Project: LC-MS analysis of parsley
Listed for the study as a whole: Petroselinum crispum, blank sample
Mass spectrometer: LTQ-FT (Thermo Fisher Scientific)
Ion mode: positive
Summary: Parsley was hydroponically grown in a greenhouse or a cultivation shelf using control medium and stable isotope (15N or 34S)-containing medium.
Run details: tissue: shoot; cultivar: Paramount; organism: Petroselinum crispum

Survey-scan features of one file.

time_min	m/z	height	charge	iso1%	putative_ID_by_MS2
0.55	442.016	9.9e2	-	-
1.77	442.033	1.0e3	-	-
1.91	442.023	1.0e3	-	-
5.66	391.284	4.4e4	1	26
5.66	224.011	1.1e4	-	-
5.97	325.210	7.4e3	-	-
6.27	182.985	9.1e3	-	-
6.58	249.206	2.3e4	1	18	C13H29O4+
6.58	436.341	2.0e4	-	-
6.58	198.185	1.2e4	-	-
6.58	176.013	3.7e3	-	-
6.88	207.159	6.4e3	-	-
6.88	271.096	1.6e3	-	-
7.19	283.263	5.3e3	-	-
7.19	288.225	3.4e3	-	-
7.79	437.344	5.8e3	-	-
8.10	279.159	5.3e3	-	-
8.10	354.321	3.1e3	-	-
8.40	287.221	1.5e4	-	-
8.40	304.248	8.8e3	-	-
8.71	324.206	2.7e4	-	-
8.71	294.263	1.3e4	-	-
8.71	274.006	4.1e3	-	-
8.71	245.993	2.7e3	-	-
9.63	192.062	2.1e5	-	-
9.89	280.993	7.8e5	-	-
9.89	197.041	3.5e5	-	-
9.89	151.035	2.4e5	-	-
9.89	526.220	2.2e5	-	-
9.89	167.012	1.8e5	-	-
9.89	190.002	1.5e5	-	-
9.89	208.039	1.1e5	-	-
9.89	442.024	9.3e4	-	-
9.89	185.023	7.2e4	-	-
12.39	183.086	3.4e6	-	-
12.39	221.042	6.6e5	-	-
12.66	507.190	9.8e4	-	-
12.97	543.131	4.0e5	-	-
12.97	685.239	3.0e5	-	-
12.97	204.086	1.2e5	-	-
